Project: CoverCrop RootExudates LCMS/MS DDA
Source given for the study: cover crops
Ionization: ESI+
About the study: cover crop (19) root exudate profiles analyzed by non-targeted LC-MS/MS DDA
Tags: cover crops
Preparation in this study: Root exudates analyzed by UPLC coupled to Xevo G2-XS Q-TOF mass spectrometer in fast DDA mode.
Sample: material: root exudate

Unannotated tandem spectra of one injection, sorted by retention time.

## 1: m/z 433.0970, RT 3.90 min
mz          norm. int.
=======================
153.097     0.049
183.121     0.081
184.078     0.051
224.167     0.066
240.159     0.144
242.177     0.050
246.194     0.047
256.194     0.045
257.190     0.092
258.192     0.045
271.110     1.000
272.113     0.066
283.073     0.080
313.069     0.046
329.258     0.062
335.041     0.045
340.178     0.055
378.128     0.050
379.303     0.082
397.312     0.104
398.256     0.049
415.248     0.086

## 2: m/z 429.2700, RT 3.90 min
mz          norm. int.
=======================
85.031      0.229
189.090     0.243
199.146     0.135
204.106     0.220
209.135     0.255
229.155     0.188
251.153     0.199
269.162     0.188
271.107     0.170
272.247     0.176
288.204     0.211
304.082     0.210
339.239     0.196
340.232     1.000
341.229     0.173
349.135     0.144
357.250     0.331
375.266     0.386
385.190     0.155
393.286     0.167
412.215     0.173
416.081     0.164

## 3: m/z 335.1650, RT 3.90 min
mz          norm. int.
=======================
112.118     0.323
119.075     0.284
121.034     0.465
125.039     0.276
133.110     0.284
155.134     0.362
195.102     0.284
198.111     0.307
216.947     0.331
235.111     0.347
254.153     0.583
259.142     0.339
261.206     0.260
268.109     0.315
281.170     0.677
295.003     0.354
299.186     0.291
299.228     1.000
301.034     0.394
301.055     0.307
307.064     0.307
318.163     0.496

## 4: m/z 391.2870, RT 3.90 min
mz          norm. int.
=======================
72.080      0.209
107.090     0.175
109.101     0.146
126.052     0.181
127.038     0.143
144.065     0.152
181.069     0.149
199.139     0.168
202.107     0.146
239.211     0.146
278.150     0.213
320.254     0.257
338.270     1.000
345.161     0.171
355.293     0.184
355.306     0.314
356.229     0.149
356.308     0.286
373.288     0.190
373.304     0.223
374.294     0.325
374.313     0.447

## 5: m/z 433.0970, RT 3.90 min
mz          norm. int.
=======================
70.064      0.103
72.080      0.090
114.096     0.097
125.008     0.123
184.081     0.088
229.206     0.084
257.190     0.182
258.197     0.108
264.206     0.184
271.113     1.000
272.117     0.147
304.089     0.094
305.160     0.094
327.259     0.145
361.297     0.248
372.212     0.117
379.296     0.320
380.289     0.094
380.309     0.094
390.256     0.110
397.299     0.214
397.319     0.327

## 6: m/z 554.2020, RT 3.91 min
mz          norm. int.
=======================
203.044     0.265
228.113     0.294
230.126     0.258
239.074     0.434
301.052     0.552
337.146     0.419
391.705     0.302
392.187     1.000
426.204     0.258
430.237     0.258
469.856     0.360
471.206     0.324
481.655     0.390
483.036     0.258
493.178     0.316
495.138     0.397
518.226     0.390
536.207     0.374
536.225     0.368
536.253     0.287
536.362     0.250
537.375     0.280

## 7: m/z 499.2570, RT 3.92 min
mz          norm. int.
=======================
111.043     0.127
111.049     0.127
115.094     0.138
125.894     0.133
278.192     1.000
296.207     0.223
297.205     0.223
306.068     0.146
307.182     0.122
313.114     0.114
325.183     0.111
342.264     0.157
349.070     0.122
355.228     0.257
356.170     0.106
370.202     0.111
373.090     0.133
481.261     0.162
482.198     0.130
482.300     0.127
483.047     0.117
490.294     0.143

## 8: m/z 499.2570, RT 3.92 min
mz          norm. int.
=======================
99.048      0.300
112.112     0.293
133.085     0.449
138.052     0.574
155.083     0.399
183.068     0.312
187.067     0.424
204.099     0.318
208.112     0.362
227.173     0.312
247.133     0.293
269.148     0.287
278.189     1.000
278.201     0.615
285.163     0.462
296.197     0.649
355.221     0.318
411.219     0.374
455.260     0.512
464.258     0.362
481.217     0.524
499.254     0.588

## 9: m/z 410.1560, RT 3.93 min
mz          norm. int.
=======================
98.061      0.082
109.034     0.113
126.056     0.548
144.068     0.128
149.025     0.104
150.032     0.103
194.115     0.083
208.131     0.198
208.138     0.088
226.140     0.112
227.105     0.091
244.156     0.309
313.220     0.090
340.226     0.094
374.150     0.169
374.168     0.207
375.270     0.124
392.171     1.000
393.177     0.384
393.218     0.174
393.266     0.128
393.280     0.126

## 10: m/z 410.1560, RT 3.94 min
mz          norm. int.
=======================
96.048      0.115
108.044     0.202
108.080     0.143
109.032     0.117
126.057     0.883
127.061     0.151
149.023     0.445
175.071     0.121
190.126     0.235
208.135     0.257
244.158     0.185
269.149     0.106
302.225     0.137
358.242     0.166
367.241     0.199
374.163     0.523
375.163     0.248
392.170     1.000
393.178     0.207
393.219     0.141
393.273     0.237
393.290     0.283

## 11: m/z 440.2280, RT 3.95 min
mz          norm. int.
=======================
103.055     0.128
104.074     0.069
112.117     0.161
120.076     0.066
120.081     0.111
131.051     0.596
141.032     0.089
146.059     0.264
204.116     0.077
241.096     0.091
250.125     0.357
250.142     0.089
251.129     0.062
260.117     0.115
278.130     0.137
309.194     1.000
309.208     0.400
310.199     0.156
335.184     0.076
379.205     0.062
381.183     0.435
423.272     0.076

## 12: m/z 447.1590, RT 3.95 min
mz          norm. int.
=======================
112.114     0.330
148.128     0.170
161.067     0.190
180.049     0.261
204.066     0.203
213.094     0.170
227.134     0.203
253.088     0.447
292.164     0.265
312.103     0.194
315.030     0.281
334.181     0.410
349.132     0.339
362.135     0.199
385.195     0.174
399.142     0.269
406.140     0.579
406.155     1.000
407.146     0.219
407.194     0.397
407.219     0.203
429.301     0.182

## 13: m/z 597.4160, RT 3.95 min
mz          norm. int.
=======================
114.091     0.425
134.018     0.190
227.175     0.977
241.152     0.235
244.208     0.209
323.249     0.242
339.274     0.209
340.251     0.187
340.262     0.407
341.249     0.205
357.291     0.883
380.174     0.224
453.345     0.708
467.326     0.384
467.350     0.190
468.332     0.190
533.775     0.283
579.424     0.252
579.439     0.631
580.399     0.371
580.419     1.000
581.398     0.283

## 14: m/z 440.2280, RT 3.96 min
mz          norm. int.
=======================
103.055     0.067
104.105     0.089
112.116     0.095
131.046     0.069
131.052     0.203
146.058     0.091
184.074     0.084
250.124     0.250
251.142     0.068
278.126     0.137
283.163     0.083
309.199     1.000
310.193     0.135
310.208     0.134
342.115     0.075
353.195     0.148
381.167     0.109
381.184     0.076
381.196     0.093
416.250     0.075
422.200     0.088
423.194     0.078

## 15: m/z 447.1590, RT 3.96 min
mz          norm. int.
=======================
112.112     0.214
156.067     0.171
179.123     0.242
191.125     0.163
203.030     0.175
234.157     0.167
279.215     0.194
334.180     0.178
358.240     0.254
367.071     0.186
372.176     0.282
375.263     0.234
383.347     0.198
389.192     0.444
391.269     0.186
393.283     0.226
406.152     1.000
407.155     0.246
407.203     0.317
407.221     0.467
429.178     0.226
430.232     0.341

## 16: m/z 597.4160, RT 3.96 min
mz          norm. int.
=======================
114.094     0.224
227.177     0.434
339.271     0.119
340.258     0.105
341.252     0.166
353.260     0.112
354.232     0.177
357.285     0.248
453.344     0.276
453.359     0.175
454.331     0.100
466.356     0.097
467.340     0.268
470.366     0.127
470.388     0.107
553.291     0.098
562.405     0.142
579.355     0.103
579.425     0.197
580.414     1.000
581.414     0.204
588.802     0.127

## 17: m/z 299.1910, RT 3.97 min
mz          norm. int.
=======================
76.082      0.148
84.044      0.093
96.081      0.098
97.066      0.105
98.107      0.079
112.079     0.100
113.106     0.086
114.092     1.000
115.099     0.117
116.909     0.098
117.064     0.100
119.086     0.258
126.095     0.105
164.935     0.100
175.094     0.146
184.135     0.108
198.093     0.151
199.121     0.086
218.031     0.081
227.155     0.098
253.146     0.084
299.188     0.244

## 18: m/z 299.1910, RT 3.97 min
mz          norm. int.
=======================
96.083      0.094
105.069     0.094
112.112     0.116
114.092     1.000
135.051     0.140
141.107     0.086
141.115     0.104
148.128     0.121
171.962     0.084
182.159     0.111
183.108     0.220
184.113     0.096
205.096     0.088
207.075     0.185
213.190     0.084
214.071     0.080
214.138     0.125
218.078     0.111
224.109     0.092
227.186     0.084
252.119     0.082
278.114     0.121

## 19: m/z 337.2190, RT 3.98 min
mz          norm. int.
=======================
82.067      0.201
100.122     0.158
105.079     0.168
110.065     0.346
127.087     1.000
128.073     0.469
128.086     0.142
128.104     0.156
128.112     0.326
179.071     0.155
192.139     0.258
209.175     0.192
237.173     0.220
238.146     0.213
256.099     0.168
258.130     0.174
277.098     0.268
292.169     0.195
302.172     0.183
306.205     0.186
319.239     0.155
323.192     0.637

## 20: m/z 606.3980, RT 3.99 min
mz          norm. int.
=======================
108.049     0.019
130.113     0.024
157.094     0.024
199.077     0.020
244.164     0.018
260.083     0.021
291.056     0.019
326.691     0.019
328.199     0.018
363.740     0.061
415.139     0.018
460.133     0.059
468.328     0.020
471.373     0.017
504.231     0.022
509.692     0.024
526.676     0.021
532.234     0.028
549.417     0.022
558.268     0.019
567.287     0.020
606.390     1.000

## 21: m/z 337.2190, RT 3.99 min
mz          norm. int.
=======================
82.073      0.120
91.062      0.187
110.064     0.346
111.079     0.141
127.084     0.301
127.091     1.000
128.071     0.127
128.098     0.166
139.092     0.234
145.099     0.288
176.126     0.138
177.097     0.166
209.166     0.119
210.148     0.243
237.161     0.133
238.146     0.195
261.045     0.120
279.164     0.125
302.179     0.235
320.188     0.149
320.220     0.230
323.192     0.996

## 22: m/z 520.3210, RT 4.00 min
mz          norm. int.
=======================
197.148     0.095
198.025     0.101
253.176     0.107
271.147     0.079
302.109     0.079
315.172     0.085
337.228     0.061
358.260     1.000
359.263     0.069
376.115     0.091
408.184     0.096
411.099     0.090
414.275     0.059
430.196     0.114
460.279     0.122
481.709     0.058

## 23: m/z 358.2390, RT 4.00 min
mz          norm. int.
=======================
86.097      0.093
100.073     0.031
100.111     1.000
100.118     0.482
132.101     0.077
133.096     0.024
152.072     0.034
184.131     0.032
185.104     0.029
199.182     0.110
206.050     0.022
219.136     0.034
221.091     0.022
239.070     0.032
242.127     0.045
243.120     0.022
257.108     0.039
259.159     0.023
278.181     0.034
313.084     0.087
323.288     0.023
358.235     0.037

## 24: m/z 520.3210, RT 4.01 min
mz          norm. int.
=======================
70.065      0.120
133.089     0.118
156.884     0.191
184.134     0.115
211.073     0.324
216.111     0.118
227.086     0.128
257.051     0.131
262.165     0.149
308.114     0.191
340.774     0.170
358.258     1.000
358.272     0.930
359.270     0.383
397.133     0.112
403.691     0.102
426.152     0.118
503.308     0.170

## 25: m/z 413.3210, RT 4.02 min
mz          norm. int.
=======================
114.088     0.464
159.071     0.278
166.125     0.221
172.126     0.230
175.098     0.269
184.073     0.226
201.094     0.240
223.135     0.230
229.120     0.254
248.941     0.547
261.186     0.221
265.232     0.691
342.237     0.226
359.261     0.241
360.251     0.715
364.185     0.226
377.282     1.000
377.294     0.262
378.287     0.249
378.314     0.365
395.339     0.326
396.324     0.417

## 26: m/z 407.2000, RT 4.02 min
mz          norm. int.
=======================
84.084      1.000
88.079      0.402
114.102     0.368
120.091     0.552
147.083     0.437
149.029     0.402
193.072     1.000
193.083     0.414
215.143     0.885
237.154     0.736
247.085     0.541
262.146     0.494
266.099     0.379
275.121     0.610
282.148     0.391
308.082     0.483
326.197     0.483
349.116     0.391
372.159     0.402
383.235     0.379
389.066     0.494
389.225     0.678

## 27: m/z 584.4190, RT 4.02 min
mz          norm. int.
=======================
214.138     0.257
227.179     0.423
258.103     0.225
274.141     0.264
328.081     0.535
340.263     0.317
355.234     0.311
358.261     1.000
373.140     0.456
396.122     0.251
431.175     0.291
471.354     0.538
500.204     0.323
506.238     0.304
513.309     0.627
520.177     0.257
553.788     0.337
554.707     0.357
566.265     0.271
566.391     0.390
567.273     0.376
567.400     0.264

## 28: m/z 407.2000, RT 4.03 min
mz          norm. int.
=======================
120.079     1.000
120.087     0.836
134.058     0.820
136.074     0.543
160.995     0.543
170.105     0.509
186.107     0.543
215.130     0.828
215.142     0.843
238.135     0.532
243.138     0.601
260.137     0.532
277.103     0.936
283.132     0.532
321.108     0.555
342.272     0.520
346.165     0.855
347.163     0.694
353.235     0.717
360.235     0.820
389.176     0.532
389.240     0.613

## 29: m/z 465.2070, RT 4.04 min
mz          norm. int.
=======================
97.027      0.164
112.114     1.000
150.063     0.206
154.156     0.159
169.128     0.159
181.089     0.212
193.102     0.222
208.183     0.185
231.115     0.175
233.083     0.175
233.143     0.180
241.128     0.169
257.076     0.190
293.170     0.185
339.893     0.190
366.660     0.169
380.088     0.360
403.175     0.217
412.231     0.243
447.276     0.524
447.325     0.233
448.294     0.360

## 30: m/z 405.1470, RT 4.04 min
mz          norm. int.
=======================
99.055      0.400
128.069     0.281
149.022     0.393
150.046     0.758
159.080     0.295
181.072     0.288
190.993     0.316
210.151     0.512
213.057     0.274
232.054     0.302
246.129     0.561
275.114     0.907
293.067     0.379
307.087     0.815
343.171     0.400
344.179     0.323
347.168     1.000
347.181     0.812
361.223     0.288
375.173     0.414
378.070     0.295
388.227     0.337
